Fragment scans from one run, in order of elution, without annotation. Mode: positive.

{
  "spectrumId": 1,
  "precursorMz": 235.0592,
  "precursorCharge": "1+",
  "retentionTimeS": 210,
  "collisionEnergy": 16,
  "mz": [102.091, 107.081, 134.060, 144.046, 148.086, 186.183, 197.139, 204.027, 217.052, 219.104, 219.157, 220.122, 235.057],
  "intensity": [12, 3, 2, 8, 11, 24, 4, 12, 8, 9, 1, 6, 100]
}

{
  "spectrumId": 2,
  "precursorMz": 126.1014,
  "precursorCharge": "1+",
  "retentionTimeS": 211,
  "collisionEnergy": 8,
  "mz": [125.068, 125.906, 126.078, 126.101],
  "intensity": [1, 1, 2, 100]
}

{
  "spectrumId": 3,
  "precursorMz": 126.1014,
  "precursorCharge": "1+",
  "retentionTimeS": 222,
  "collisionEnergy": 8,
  "mz": [125.071, 125.090, 126.045, 126.101],
  "intensity": [2, 2, 2, 100]
}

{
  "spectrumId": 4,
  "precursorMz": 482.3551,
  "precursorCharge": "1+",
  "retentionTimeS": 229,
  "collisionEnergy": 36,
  "mz": [104.106, 105.109, 124.998, 166.059, 184.071, 185.077, 238.106, 240.097],
  "intensity": [100, 9, 19, 6, 39, 5, 4, 4]
}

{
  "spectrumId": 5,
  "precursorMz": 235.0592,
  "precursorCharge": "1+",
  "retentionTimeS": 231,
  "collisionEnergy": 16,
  "mz": [115.088, 116.067, 134.121, 186.184, 188.028, 188.111, 195.138, 217.048, 219.214, 235.058],
  "intensity": [2, 4, 1, 3, 4, 5, 7, 13, 8, 100]
}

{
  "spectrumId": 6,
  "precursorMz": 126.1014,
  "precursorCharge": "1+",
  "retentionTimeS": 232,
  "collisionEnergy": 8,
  "mz": [125.005, 125.071, 125.086, 126.077, 126.102],
  "intensity": [2, 2, 3, 3, 100]
}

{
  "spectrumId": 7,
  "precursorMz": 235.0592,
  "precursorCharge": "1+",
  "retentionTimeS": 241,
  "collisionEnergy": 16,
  "mz": [102.089, 103.093, 109.098, 110.066, 111.090, 119.084, 131.057, 135.010, 142.118, 151.086, 152.115, 160.042, 160.129, 199.028, 206.099, 235.058],
  "intensity": [8, 14, 7, 6, 5, 4, 3, 11, 5, 1, 4, 4, 9, 8, 5, 100]
}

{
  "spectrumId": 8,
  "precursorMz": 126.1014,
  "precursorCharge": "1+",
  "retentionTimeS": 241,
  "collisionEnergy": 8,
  "mz": [125.001, 125.082, 125.098, 126.066, 126.075, 126.101, 126.148],
  "intensity": [2, 2, 2, 2, 4, 100, 1]
}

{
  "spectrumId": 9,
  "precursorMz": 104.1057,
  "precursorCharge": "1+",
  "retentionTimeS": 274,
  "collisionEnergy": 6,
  "mz": [104.106],
  "intensity": [100]
}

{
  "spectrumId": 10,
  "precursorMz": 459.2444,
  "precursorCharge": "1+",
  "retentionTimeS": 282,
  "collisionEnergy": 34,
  "mz": [103.036, 113.103, 115.089, 128.088, 130.134, 135.099, 146.980, 151.112, 155.077, 176.991, 211.153, 218.075, 219.156, 240.102, 257.248, 259.103, 283.171, 307.153, 313.271, 328.290, 441.334, 459.245],
  "intensity": [24, 13, 14, 12, 15, 14, 100, 17, 29, 22, 13, 18, 19, 16, 18, 21, 12, 12, 40, 13, 15, 30]
}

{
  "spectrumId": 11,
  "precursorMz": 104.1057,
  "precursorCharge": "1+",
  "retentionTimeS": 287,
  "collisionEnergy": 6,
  "mz": [103.055, 103.065, 104.106],
  "intensity": [7, 2, 100]
}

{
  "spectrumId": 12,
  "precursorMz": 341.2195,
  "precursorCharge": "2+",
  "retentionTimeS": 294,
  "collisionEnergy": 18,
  "mz": [100.075, 104.115, 113.106, 130.132, 135.009, 141.103, 143.078, 197.154, 202.087, 212.134, 238.107, 239.110, 241.102, 266.102, 315.697, 322.181, 323.153, 323.216, 324.189, 339.154, 339.218, 341.218],
  "intensity": [24, 34, 52, 77, 10, 10, 8, 10, 14, 8, 70, 17, 8, 12, 10, 9, 12, 10, 23, 17, 9, 100]
}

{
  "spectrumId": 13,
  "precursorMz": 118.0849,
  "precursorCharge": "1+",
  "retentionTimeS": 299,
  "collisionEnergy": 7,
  "mz": [117.056, 118.085],
  "intensity": [1, 100]
}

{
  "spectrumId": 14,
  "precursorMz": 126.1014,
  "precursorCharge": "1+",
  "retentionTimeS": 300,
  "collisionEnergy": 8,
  "mz": [125.071, 126.050, 126.101],
  "intensity": [1, 1, 100]
}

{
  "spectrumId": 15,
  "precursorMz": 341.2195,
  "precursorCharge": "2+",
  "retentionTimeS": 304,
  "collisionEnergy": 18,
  "mz": [100.074, 100.112, 104.116, 106.573, 113.106, 114.108, 115.087, 130.132, 143.079, 144.130, 166.131, 202.090, 238.107, 239.110, 306.209, 307.166, 324.193, 339.153, 339.189, 339.210, 339.244, 341.218],
  "intensity": [34, 9, 38, 8, 71, 13, 16, 55, 11, 10, 9, 14, 52, 16, 10, 8, 11, 10, 8, 9, 12, 100]
}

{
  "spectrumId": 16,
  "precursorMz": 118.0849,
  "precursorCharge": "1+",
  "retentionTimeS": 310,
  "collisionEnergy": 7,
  "mz": [118.085, 118.145],
  "intensity": [100, 2]
}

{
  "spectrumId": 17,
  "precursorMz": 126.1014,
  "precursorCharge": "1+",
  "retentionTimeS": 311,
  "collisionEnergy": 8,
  "mz": [125.071, 125.106, 126.101],
  "intensity": [2, 1, 100]
}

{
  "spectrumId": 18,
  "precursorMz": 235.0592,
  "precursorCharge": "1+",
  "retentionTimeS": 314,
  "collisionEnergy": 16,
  "mz": [114.109, 118.085, 235.059],
  "intensity": [4, 100, 29]
}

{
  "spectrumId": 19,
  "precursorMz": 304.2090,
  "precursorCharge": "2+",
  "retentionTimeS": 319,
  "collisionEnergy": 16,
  "mz": [102.090, 103.094, 123.115, 124.118, 184.156, 302.193, 302.302, 304.208],
  "intensity": [100, 24, 24, 16, 5, 24, 18, 43]
}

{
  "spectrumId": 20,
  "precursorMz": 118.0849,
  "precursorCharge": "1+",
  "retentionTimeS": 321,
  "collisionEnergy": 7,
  "mz": [103.058, 118.085],
  "intensity": [1, 100]
}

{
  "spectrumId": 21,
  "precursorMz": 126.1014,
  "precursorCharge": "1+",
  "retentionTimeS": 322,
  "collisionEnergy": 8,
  "mz": [111.086, 126.101],
  "intensity": [1, 100]
}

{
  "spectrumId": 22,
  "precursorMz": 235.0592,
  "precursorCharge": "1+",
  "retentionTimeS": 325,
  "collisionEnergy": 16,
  "mz": [103.037, 116.067, 118.084, 142.085, 144.046, 151.022, 152.122, 160.130, 161.853, 182.956, 192.064, 202.086, 206.111, 225.114, 225.131, 235.058],
  "intensity": [4, 8, 50, 7, 3, 4, 6, 9, 2, 10, 5, 3, 5, 9, 2, 100]
}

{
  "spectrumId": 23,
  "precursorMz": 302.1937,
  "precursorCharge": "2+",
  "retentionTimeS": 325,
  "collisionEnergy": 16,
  "mz": [102.090, 123.115, 124.118, 284.161, 302.194, 365.754],
  "intensity": [100, 24, 7, 5, 55, 5]
}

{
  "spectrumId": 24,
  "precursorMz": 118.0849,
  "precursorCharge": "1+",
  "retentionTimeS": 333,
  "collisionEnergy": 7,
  "mz": [118.085, 118.155, 118.393],
  "intensity": [100, 1, 3]
}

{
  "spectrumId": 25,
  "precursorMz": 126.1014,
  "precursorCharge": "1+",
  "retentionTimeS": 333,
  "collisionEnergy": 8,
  "mz": [125.083, 125.102, 126.101],
  "intensity": [6, 4, 100]
}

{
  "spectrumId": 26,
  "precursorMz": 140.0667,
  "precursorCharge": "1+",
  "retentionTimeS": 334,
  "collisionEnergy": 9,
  "mz": [120.094, 123.089, 124.935, 125.078, 140.067],
  "intensity": [10, 8, 4, 1, 100]
}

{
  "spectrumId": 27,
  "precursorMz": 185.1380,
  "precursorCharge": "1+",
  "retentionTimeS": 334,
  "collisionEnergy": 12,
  "mz": [100.113, 104.049, 113.106, 114.102, 115.085, 124.935, 126.112, 141.127, 142.097, 142.991, 185.138],
  "intensity": [7, 6, 4, 62, 11, 5, 3, 4, 24, 5, 100]
}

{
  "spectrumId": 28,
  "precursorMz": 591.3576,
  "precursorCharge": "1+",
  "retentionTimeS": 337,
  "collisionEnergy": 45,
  "mz": [111.088, 112.097, 113.107, 126.071, 134.078, 170.099, 245.132, 259.255, 267.102, 317.109, 354.250, 379.284, 395.282, 527.344, 537.317, 555.332, 571.371, 573.343, 573.382, 589.343, 589.372, 591.354],
  "intensity": [4, 7, 12, 5, 4, 4, 4, 6, 4, 4, 4, 4, 9, 5, 4, 14, 4, 23, 4, 4, 9, 100]
}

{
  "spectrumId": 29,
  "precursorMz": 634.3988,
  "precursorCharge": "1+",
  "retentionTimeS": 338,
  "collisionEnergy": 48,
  "mz": [113.107, 156.145, 158.963, 184.145, 202.085, 238.107, 309.142, 352.283, 438.321, 440.339, 496.359, 552.368, 570.376, 580.363, 588.388, 592.420, 598.376, 614.411, 615.352, 616.385, 632.402, 634.397],
  "intensity": [12, 10, 34, 5, 8, 12, 5, 5, 15, 11, 5, 5, 5, 6, 5, 5, 12, 6, 7, 30, 7, 100]
}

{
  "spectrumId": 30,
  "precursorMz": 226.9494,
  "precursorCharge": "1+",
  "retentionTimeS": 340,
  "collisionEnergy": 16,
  "mz": [100.110, 114.050, 114.110, 115.086, 128.143, 138.025, 140.118, 142.095, 147.047, 156.110, 156.153, 158.968, 164.118, 169.101, 175.086, 182.159, 186.911, 190.086, 195.155, 195.170, 197.175, 211.150],
  "intensity": [36, 15, 8, 16, 12, 9, 8, 100, 36, 20, 14, 5, 9, 10, 22, 16, 24, 14, 29, 16, 20, 10]
}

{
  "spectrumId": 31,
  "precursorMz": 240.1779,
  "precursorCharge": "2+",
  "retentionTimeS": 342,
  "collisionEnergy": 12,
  "mz": [113.107, 124.080, 126.101, 139.107, 141.098, 152.077, 156.153, 158.127, 168.111, 184.202, 197.100, 202.641, 214.147, 221.019, 222.167, 225.167, 238.109, 238.606, 240.178, 242.124, 242.195, 242.281],
  "intensity": [2, 2, 1, 2, 2, 3, 3, 4, 2, 2, 1, 4, 2, 6, 6, 2, 2, 2, 100, 2, 6, 10]
}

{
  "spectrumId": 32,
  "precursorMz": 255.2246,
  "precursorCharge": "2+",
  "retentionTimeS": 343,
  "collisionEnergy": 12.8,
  "mz": [111.091, 113.107, 115.086, 116.088, 124.083, 125.092, 126.101, 128.116, 130.132, 141.102, 144.080, 152.115, 154.131, 156.149, 186.911, 203.158, 221.019, 227.157, 255.224, 257.177, 257.200, 257.241],
  "intensity": [2, 3, 6, 2, 1, 1, 1, 1, 1, 1, 2, 3, 2, 1, 6, 1, 11, 1, 100, 1, 1, 5]
}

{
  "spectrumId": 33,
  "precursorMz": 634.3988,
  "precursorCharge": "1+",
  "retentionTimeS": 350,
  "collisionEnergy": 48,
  "mz": [113.105, 115.084, 130.132, 143.079, 152.115, 155.080, 158.960, 195.156, 226.950, 266.100, 324.193, 397.332, 438.324, 460.339, 580.358, 588.389, 598.381, 599.379, 615.413, 616.384, 632.350, 634.398],
  "intensity": [9, 11, 10, 9, 4, 7, 5, 5, 4, 9, 5, 4, 16, 10, 4, 4, 15, 5, 4, 31, 4, 100]
}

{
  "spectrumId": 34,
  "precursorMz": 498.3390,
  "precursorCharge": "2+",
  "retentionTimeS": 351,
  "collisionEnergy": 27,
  "mz": [104.106, 113.106, 115.084, 129.103, 130.132, 156.149, 158.960, 173.174, 184.071, 201.170, 238.107, 266.103, 281.149, 307.164, 309.141, 324.191, 480.329, 481.316, 496.332, 496.379, 496.411, 498.339],
  "intensity": [46, 54, 38, 12, 75, 19, 16, 17, 62, 15, 23, 19, 34, 22, 21, 21, 96, 22, 70, 43, 25, 100]
}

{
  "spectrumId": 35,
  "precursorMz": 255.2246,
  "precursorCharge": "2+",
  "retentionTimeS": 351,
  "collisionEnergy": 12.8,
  "mz": [100.111, 113.106, 115.085, 116.104, 126.099, 130.133, 139.108, 141.102, 142.102, 143.078, 158.144, 163.587, 169.142, 173.174, 182.123, 186.910, 219.156, 221.019, 236.184, 253.702, 255.224, 257.244],
  "intensity": [2, 5, 4, 1, 1, 3, 2, 2, 1, 2, 1, 2, 2, 1, 3, 5, 1, 5, 2, 2, 100, 3]
}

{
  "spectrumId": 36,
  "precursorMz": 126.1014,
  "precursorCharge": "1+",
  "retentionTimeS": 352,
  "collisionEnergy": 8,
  "mz": [125.080, 125.106, 126.101],
  "intensity": [2, 1, 100]
}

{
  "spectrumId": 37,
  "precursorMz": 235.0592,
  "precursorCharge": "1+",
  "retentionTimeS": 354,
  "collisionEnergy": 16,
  "mz": [111.090, 113.105, 114.109, 115.086, 125.110, 130.134, 131.137, 141.044, 142.097, 160.130, 192.107, 206.051, 217.046, 235.059],
  "intensity": [5, 12, 5, 5, 4, 12, 3, 1, 2, 9, 5, 8, 2, 100]
}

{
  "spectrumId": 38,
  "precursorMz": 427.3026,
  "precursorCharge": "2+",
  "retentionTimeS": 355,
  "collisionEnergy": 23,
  "mz": [113.106, 115.084, 129.100, 130.133, 131.133, 143.079, 156.148, 173.175, 202.091, 238.107, 280.120, 281.149, 282.211, 307.165, 308.170, 324.191, 325.191, 328.712, 407.280, 425.291, 425.348, 427.302],
  "intensity": [85, 24, 24, 97, 11, 13, 17, 52, 13, 27, 13, 56, 11, 21, 13, 46, 22, 16, 13, 100, 15, 76]
}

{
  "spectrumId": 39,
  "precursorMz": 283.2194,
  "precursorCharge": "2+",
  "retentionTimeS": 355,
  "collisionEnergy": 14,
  "mz": [101.071, 113.106, 115.086, 125.094, 127.084, 130.133, 141.100, 145.094, 150.076, 152.115, 164.928, 212.093, 226.203, 238.108, 247.109, 248.675, 265.118, 265.209, 266.100, 270.191, 277.540, 283.220],
  "intensity": [2, 6, 2, 2, 2, 3, 3, 3, 3, 2, 5, 2, 2, 2, 10, 2, 2, 2, 2, 2, 2, 100]
}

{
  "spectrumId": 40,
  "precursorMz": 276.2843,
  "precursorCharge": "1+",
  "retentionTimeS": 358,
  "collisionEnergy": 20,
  "mz": [100.073, 101.070, 113.108, 120.093, 126.097, 129.070, 129.099, 130.131, 135.009, 138.098, 156.144, 160.050, 173.175, 188.103, 207.161, 212.155, 215.184, 231.243, 242.103, 257.244, 258.084, 276.285],
  "intensity": [33, 18, 100, 31, 23, 14, 12, 38, 23, 27, 23, 11, 46, 19, 12, 18, 12, 12, 16, 22, 20, 53]
}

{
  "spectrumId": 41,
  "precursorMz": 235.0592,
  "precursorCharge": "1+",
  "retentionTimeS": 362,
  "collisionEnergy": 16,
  "mz": [113.063, 115.085, 131.137, 135.093, 152.072, 183.159, 188.080, 207.112, 209.099, 217.043, 235.059],
  "intensity": [4, 3, 1, 3, 2, 3, 5, 5, 4, 12, 100]
}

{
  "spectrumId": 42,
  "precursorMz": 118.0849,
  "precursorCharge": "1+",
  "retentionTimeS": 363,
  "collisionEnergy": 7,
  "mz": [116.999, 117.051, 118.063, 118.085],
  "intensity": [2, 2, 9, 100]
}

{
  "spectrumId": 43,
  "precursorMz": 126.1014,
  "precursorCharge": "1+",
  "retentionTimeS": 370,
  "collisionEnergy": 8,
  "mz": [111.093, 126.101],
  "intensity": [1, 100]
}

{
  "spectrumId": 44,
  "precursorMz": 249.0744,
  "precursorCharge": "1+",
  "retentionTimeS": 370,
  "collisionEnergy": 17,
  "mz": [103.038, 111.086, 113.107, 115.082, 122.062, 126.077, 132.052, 140.115, 145.069, 147.995, 156.147, 157.133, 160.134, 175.052, 182.158, 184.139, 187.101, 195.156, 206.126, 208.126, 231.079, 249.075],
  "intensity": [20, 5, 19, 10, 4, 9, 6, 15, 4, 4, 4, 9, 9, 11, 7, 16, 4, 5, 16, 4, 10, 100]
}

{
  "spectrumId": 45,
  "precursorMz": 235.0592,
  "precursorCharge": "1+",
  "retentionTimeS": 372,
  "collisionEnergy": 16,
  "mz": [121.075, 152.119, 157.047, 189.065, 217.050, 235.058],
  "intensity": [10, 10, 4, 12, 2, 100]
}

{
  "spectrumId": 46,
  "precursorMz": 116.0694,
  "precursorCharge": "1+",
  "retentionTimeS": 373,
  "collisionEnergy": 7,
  "mz": [115.080, 115.104, 116.070, 116.309],
  "intensity": [3, 4, 100, 2]
}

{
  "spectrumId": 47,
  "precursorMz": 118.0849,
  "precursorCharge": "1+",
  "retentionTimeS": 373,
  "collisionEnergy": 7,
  "mz": [118.085, 118.124],
  "intensity": [100, 1]
}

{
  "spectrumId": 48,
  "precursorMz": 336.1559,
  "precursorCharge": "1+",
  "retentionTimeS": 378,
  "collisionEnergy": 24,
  "mz": [100.073, 115.086, 121.031, 126.077, 127.083, 135.010, 202.088, 229.096, 238.106, 265.120, 266.121, 318.142, 321.146, 336.155],
  "intensity": [5, 7, 5, 4, 5, 10, 5, 7, 4, 83, 6, 4, 4, 100]
}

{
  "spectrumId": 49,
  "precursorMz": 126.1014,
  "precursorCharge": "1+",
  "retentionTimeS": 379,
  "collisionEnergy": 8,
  "mz": [125.068, 125.093, 125.111, 126.078, 126.101, 126.127],
  "intensity": [1, 5, 2, 2, 100, 6]
}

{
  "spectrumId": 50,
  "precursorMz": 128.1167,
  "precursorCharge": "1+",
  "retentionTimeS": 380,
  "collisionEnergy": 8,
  "mz": [100.072, 111.090, 112.042, 112.097, 113.107, 128.117],
  "intensity": [2, 5, 1, 5, 8, 100]
}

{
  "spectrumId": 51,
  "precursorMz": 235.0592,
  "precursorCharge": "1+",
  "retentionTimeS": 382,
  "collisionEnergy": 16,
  "mz": [100.073, 108.075, 111.090, 120.078, 133.099, 134.119, 151.107, 158.118, 159.045, 160.130, 191.082, 199.161, 206.011, 217.047, 218.080, 218.160, 235.059],
  "intensity": [15, 7, 7, 11, 9, 6, 8, 5, 16, 2, 12, 3, 10, 4, 5, 9, 100]
}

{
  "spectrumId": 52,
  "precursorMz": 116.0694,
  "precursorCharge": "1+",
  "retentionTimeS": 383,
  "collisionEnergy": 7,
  "mz": [115.101, 116.069, 116.106, 116.123],
  "intensity": [1, 100, 11, 2]
}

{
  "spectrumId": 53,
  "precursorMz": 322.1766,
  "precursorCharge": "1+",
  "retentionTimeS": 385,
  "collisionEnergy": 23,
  "mz": [113.070, 113.107, 115.086, 123.090, 126.078, 127.082, 135.012, 136.011, 139.050, 140.115, 152.115, 177.101, 200.135, 202.087, 202.132, 216.088, 236.091, 238.107, 279.134, 303.108, 307.165, 322.176],
  "intensity": [3, 2, 3, 3, 7, 3, 3, 2, 2, 2, 2, 2, 2, 9, 3, 3, 4, 5, 32, 2, 5, 100]
}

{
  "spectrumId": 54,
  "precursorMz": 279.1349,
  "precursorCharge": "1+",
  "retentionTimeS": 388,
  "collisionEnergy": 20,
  "mz": [100.073, 107.012, 113.104, 118.083, 125.106, 127.084, 131.013, 135.009, 137.004, 141.099, 143.079, 149.021, 159.113, 180.900, 182.956, 195.127, 199.107, 202.087, 238.109, 254.144, 261.121, 279.134],
  "intensity": [2, 2, 2, 2, 3, 1, 1, 5, 2, 3, 3, 8, 2, 2, 3, 2, 1, 7, 3, 2, 4, 100]
}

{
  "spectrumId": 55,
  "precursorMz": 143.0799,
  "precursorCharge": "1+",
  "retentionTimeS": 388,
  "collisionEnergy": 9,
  "mz": [100.037, 100.072, 100.090, 101.070, 103.951, 126.109, 127.085, 128.063, 143.080],
  "intensity": [1, 3, 3, 2, 1, 1, 3, 4, 100]
}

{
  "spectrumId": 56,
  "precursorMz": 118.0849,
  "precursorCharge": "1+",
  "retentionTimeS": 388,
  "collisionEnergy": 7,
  "mz": [104.047, 118.085],
  "intensity": [3, 100]
}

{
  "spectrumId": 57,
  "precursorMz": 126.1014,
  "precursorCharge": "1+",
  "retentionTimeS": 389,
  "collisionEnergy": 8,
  "mz": [124.083, 126.102],
  "intensity": [1, 100]
}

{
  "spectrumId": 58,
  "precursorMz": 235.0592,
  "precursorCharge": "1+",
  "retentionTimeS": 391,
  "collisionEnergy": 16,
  "mz": [109.062, 148.101, 151.040, 152.106, 156.147, 156.170, 174.056, 189.065, 235.058],
  "intensity": [5, 3, 4, 3, 9, 1, 13, 4, 100]
}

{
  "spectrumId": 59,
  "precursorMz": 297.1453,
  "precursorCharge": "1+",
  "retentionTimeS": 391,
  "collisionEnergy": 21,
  "mz": [100.075, 113.104, 115.084, 121.030, 127.089, 135.010, 155.115, 158.062, 158.078, 158.126, 160.040, 163.091, 172.094, 176.072, 202.086, 212.091, 243.112, 254.194, 261.121, 262.105, 280.120, 297.143],
  "intensity": [30, 41, 33, 39, 30, 21, 22, 23, 32, 20, 22, 20, 34, 100, 40, 55, 24, 23, 63, 21, 53, 90]
}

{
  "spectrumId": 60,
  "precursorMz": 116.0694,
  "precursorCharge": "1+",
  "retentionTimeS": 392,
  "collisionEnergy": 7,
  "mz": [115.086, 116.014, 116.069, 116.105, 116.123],
  "intensity": [11, 5, 100, 36, 9]
}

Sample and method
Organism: Homo sapiens
Mass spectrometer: Agilent 6550 QTOF
Run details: material: follicular fluid; method: HILIC positive mode; fertility status: Control; sample source: Follicular fluid
Project: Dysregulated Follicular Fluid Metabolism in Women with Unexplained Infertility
